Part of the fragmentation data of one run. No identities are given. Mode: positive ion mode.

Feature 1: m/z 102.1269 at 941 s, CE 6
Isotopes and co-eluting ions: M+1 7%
    102.1267; 999

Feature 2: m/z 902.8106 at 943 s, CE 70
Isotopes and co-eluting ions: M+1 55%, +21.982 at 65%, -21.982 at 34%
    106.9903; 170
    107.0814; 780
    109.0981; 992
    111.1173; 353
    139.0379; 323
    147.1189; 186
    149.0944; 893
    153.0928; 215
    181.1530; 273
    184.0714; 999
    184.9412; 349
    189.0320; 331
    201.1280; 521
    203.0041; 204
    204.9838; 293
    242.0170; 282
    248.8039; 654
    264.2735; 193
    271.1534; 327
    281.0033; 484
    282.1940; 394
    283.2644; 555
    299.1259; 486
    302.7387; 468
    323.2241; 282
    339.2832; 238
    393.2052; 585
    412.6972; 325
    420.4142; 275
    462.2805; 206
    488.5667; 364
    525.3050; 283
    541.1721; 596
    606.9985; 192
    723.3384; 247
    736.4269; 237

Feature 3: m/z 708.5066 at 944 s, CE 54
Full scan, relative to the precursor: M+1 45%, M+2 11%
    109.0985; 46
    114.0895; 72
    147.1155; 72
    167.1069; 86
    184.0708; 50
    247.2374; 77
    276.1117; 76
    322.3460; 49
    327.0743; 279
    329.0908; 194
    329.9757; 122
    331.8559; 42
    350.7425; 68
    363.1700; 91
    383.1377; 725
    439.1973; 933
    495.2639; 999
    551.3306; 77
    706.3828; 45

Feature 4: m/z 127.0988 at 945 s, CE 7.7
    102.0446; 999
    109.0044; 728

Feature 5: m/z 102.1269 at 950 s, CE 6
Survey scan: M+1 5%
    102.0924; 44
    102.1270; 999

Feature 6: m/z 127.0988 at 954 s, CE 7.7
    109.0637; 709
    110.0442; 999

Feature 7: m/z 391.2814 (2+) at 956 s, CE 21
    113.0599; 46
    149.0223; 999
    150.0235; 40
    167.1387; 44
    207.0960; 58
    229.1392; 48
    247.1258; 42
    282.1104; 41
    389.2490; 55
    389.2792; 43

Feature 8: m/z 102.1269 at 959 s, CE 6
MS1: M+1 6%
    102.1267; 999

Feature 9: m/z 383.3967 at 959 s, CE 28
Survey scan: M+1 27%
    100.0366; 358
    100.0804; 113
    107.0473; 705
    107.0833; 157
    109.0237; 507
    111.0879; 101
    114.0884; 508
    115.0838; 90
    123.1174; 999
    138.9039; 837
    139.0513; 326
    149.1288; 420
    159.1118; 816
    159.1500; 69
    169.0722; 387
    179.0490; 468
    184.9839; 314
    218.0602; 443
    222.1108; 497
    223.1293; 482
    236.0566; 296
    248.2549; 90
    250.1438; 170
    252.1836; 120
    260.0976; 367
    271.2051; 293
    273.1528; 69
    281.0427; 232
    303.2975; 337
    339.1861; 216
    352.0898; 225
    353.1624; 304
    364.1900; 374

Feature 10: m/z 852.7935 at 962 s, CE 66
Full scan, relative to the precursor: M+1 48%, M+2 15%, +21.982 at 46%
    111.0448; 178
    121.0970; 327
    127.0745; 706
    127.0998; 999
    139.1110; 260
    148.9673; 281
    152.0563; 413
    170.1759; 370
    184.0681; 950
    223.1657; 526
    239.1218; 349
    247.1130; 939
    250.8017; 642
    254.8165; 141
    256.8157; 251
    286.6837; 981
    318.6737; 139
    364.7220; 325
    381.3145; 339
    391.8870; 190
    437.4052; 391
    440.8718; 315
    492.3444; 95
    518.5935; 270
    526.1434; 451
    538.5660; 63
    542.5601; 114
    558.5328; 313
    586.1335; 138
    587.2462; 302
    642.4048; 179
    690.2040; 277
    744.8803; 299
    744.9582; 323
    745.0132; 88

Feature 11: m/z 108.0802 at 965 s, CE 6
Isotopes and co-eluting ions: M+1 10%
    107.0475; 20
    107.0725; 26
    108.0805; 999
    108.1119; 7

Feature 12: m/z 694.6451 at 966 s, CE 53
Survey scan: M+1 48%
    100.1084; 332
    101.0584; 196
    123.0770; 415
    130.1197; 205
    135.1152; 204
    174.0887; 503
    184.0705; 268
    189.0463; 262
    193.0998; 360
    198.1364; 717
    203.1395; 253
    207.0984; 249
    214.8323; 315
    217.9163; 274
    223.1534; 191
    229.1574; 643
    261.1250; 336
    263.2374; 429
    264.9958; 310
    276.1335; 221
    277.9453; 384
    299.0897; 196
    307.1046; 380
    311.2938; 240
    345.8466; 314
    354.3742; 234
    362.0929; 208
    397.2066; 335
    403.1133; 472
    439.1990; 938
    451.1342; 364
    475.6981; 240
    490.2306; 211
    495.2638; 999
    557.2824; 209
    606.3294; 213

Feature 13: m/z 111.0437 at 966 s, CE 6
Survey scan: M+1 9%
    110.0588; 16
    111.0203; 58
    111.0436; 999
    111.0905; 68

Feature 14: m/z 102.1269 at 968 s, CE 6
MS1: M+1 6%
    102.1265; 999

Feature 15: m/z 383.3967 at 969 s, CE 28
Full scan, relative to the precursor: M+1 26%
    100.0739; 656
    107.0871; 267
    111.1142; 584
    132.0781; 999
    135.1162; 297
    151.1088; 494
    161.0934; 235
    165.1656; 81
    173.1426; 313
    175.0833; 609
    217.1940; 471
    223.1454; 237
    233.9383; 132
    248.2440; 669
    252.1827; 267
    253.1978; 132
    280.8321; 363
    285.0807; 114
    289.0153; 96
    299.1818; 93
    336.1306; 128
    364.2436; 247

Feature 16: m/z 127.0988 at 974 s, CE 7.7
    102.0446; 695
    127.0989; 999

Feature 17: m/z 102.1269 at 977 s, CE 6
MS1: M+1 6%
    102.1270; 999

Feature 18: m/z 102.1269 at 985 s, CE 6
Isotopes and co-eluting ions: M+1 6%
    102.1269; 999

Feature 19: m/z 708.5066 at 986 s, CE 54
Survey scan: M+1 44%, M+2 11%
    109.1005; 41
    112.0738; 59
    185.0737; 62
    232.0677; 84
    246.1413; 47
    251.0447; 50
    327.0714; 103
    383.1360; 575
    439.1988; 926
    495.2595; 999
    686.2313; 40

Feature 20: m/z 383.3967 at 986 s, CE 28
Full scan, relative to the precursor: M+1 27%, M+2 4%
    101.0588; 999
    107.0476; 868
    107.0869; 335
    108.0876; 274
    109.0673; 289
    112.1107; 659
    121.0715; 165
    123.1175; 179
    128.1049; 486
    131.0867; 131
    135.1149; 500
    138.9076; 84
    158.1018; 911
    161.1293; 981
    171.1115; 172
    190.0810; 170
    200.1363; 112
    210.1214; 456
    234.1005; 275
    241.0483; 272
    243.1046; 105
    247.2365; 399
    269.1516; 333
    270.0850; 79
    283.1192; 190
    286.2158; 65
    298.1509; 177
    312.1239; 297
    318.2505; 215
    322.2711; 114
    326.3287; 67
    353.1231; 112
    355.4371; 186
    357.0278; 186
    367.0602; 177
    367.3340; 327

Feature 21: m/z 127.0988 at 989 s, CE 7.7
    111.0512; 548
    112.0959; 999

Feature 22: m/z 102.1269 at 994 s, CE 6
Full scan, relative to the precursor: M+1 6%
    102.0939; 13
    102.1269; 999

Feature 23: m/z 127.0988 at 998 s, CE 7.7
    109.0057; 343
    109.0746; 999
    111.0432; 453

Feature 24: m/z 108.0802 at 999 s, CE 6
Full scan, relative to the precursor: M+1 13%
    107.0437; 14
    107.0725; 16
    108.0453; 12
    108.0803; 999

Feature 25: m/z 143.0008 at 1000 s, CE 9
    100.9562; 999
    103.0533; 587
    110.9400; 558
    112.0738; 283
    113.9843; 512
    115.0502; 595
    127.0237; 391

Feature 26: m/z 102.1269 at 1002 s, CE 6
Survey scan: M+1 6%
    102.0902; 67
    102.1268; 999

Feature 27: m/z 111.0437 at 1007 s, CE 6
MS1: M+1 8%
    111.0432; 999
    111.0807; 52

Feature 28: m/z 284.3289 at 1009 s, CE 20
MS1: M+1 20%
    100.0735; 9
    109.0607; 9
    118.0873; 6
    130.1236; 7
    133.0848; 14
    140.0679; 13
    143.0490; 10
    175.1062; 14
    177.0562; 9
    181.0592; 6
    195.8631; 12
    211.1121; 5
    218.1528; 8
    222.1217; 13
    224.1135; 6
    224.8902; 8
    225.0985; 7
    226.2510; 7
    227.1033; 8
    228.2302; 5
    240.0706; 6
    240.2285; 23
    241.2317; 12
    252.1882; 11
    253.1626; 6
    256.1024; 6
    259.1384; 18
    267.0807; 5
    269.0814; 8
    284.3285; 999

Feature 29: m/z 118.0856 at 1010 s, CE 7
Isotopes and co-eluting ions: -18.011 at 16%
    112.0259; 12
    118.0852; 999

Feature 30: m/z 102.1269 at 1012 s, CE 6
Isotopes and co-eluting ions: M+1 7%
    102.0910; 101
    102.1271; 999

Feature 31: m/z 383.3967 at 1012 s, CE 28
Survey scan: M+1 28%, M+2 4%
    102.0904; 999
    107.0868; 345
    128.1021; 127
    132.0694; 159
    140.1128; 247
    167.0755; 304
    172.8323; 287
    194.8605; 561
    226.9850; 201
    241.1902; 310
    291.2938; 92

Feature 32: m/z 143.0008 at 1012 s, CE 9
    100.8922; 405
    102.0903; 330
    115.0502; 596
    127.0081; 999
    143.0028; 559

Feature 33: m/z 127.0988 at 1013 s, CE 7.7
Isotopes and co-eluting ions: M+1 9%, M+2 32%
    109.0019; 755
    112.0962; 999

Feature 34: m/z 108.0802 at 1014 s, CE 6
    107.0475; 19
    107.0719; 49
    108.0602; 56
    108.0803; 999
    108.1455; 7

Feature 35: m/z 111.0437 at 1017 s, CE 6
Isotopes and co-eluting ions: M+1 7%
    110.0590; 28
    111.0434; 999
    111.0811; 48
    111.2715; 12

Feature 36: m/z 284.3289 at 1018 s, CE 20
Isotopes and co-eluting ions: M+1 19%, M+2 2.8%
    100.0527; 7
    102.9684; 20
    104.1058; 10
    119.0844; 17
    131.0828; 16
    140.0675; 8
    144.0647; 7
    163.0754; 7
    166.1540; 9
    168.1024; 7
    173.0902; 12
    181.1024; 8
    201.0544; 5
    213.1059; 17
    215.1399; 12
    222.1471; 14
    240.2288; 15
    248.0575; 10
    255.1001; 7
    257.1959; 7
    265.2162; 11
    284.3293; 999

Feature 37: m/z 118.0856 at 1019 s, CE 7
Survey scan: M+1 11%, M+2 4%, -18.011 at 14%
    117.0553; 21
    117.0713; 6
    118.0852; 999
    118.1218; 31

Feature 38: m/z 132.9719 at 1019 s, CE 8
    102.0903; 524
    105.0689; 727
    107.0509; 218
    118.9072; 999
    132.9715; 527

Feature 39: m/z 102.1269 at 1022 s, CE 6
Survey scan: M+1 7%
    102.0906; 235
    102.1265; 999

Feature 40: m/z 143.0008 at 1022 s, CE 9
    104.0460; 341
    111.0402; 118
    114.9725; 999
    143.0007; 373

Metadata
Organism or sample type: Homo sapiens
Mass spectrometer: Agilent 6550 QTOF
Method: RPLC positive mode
Material: follicular fluid
Run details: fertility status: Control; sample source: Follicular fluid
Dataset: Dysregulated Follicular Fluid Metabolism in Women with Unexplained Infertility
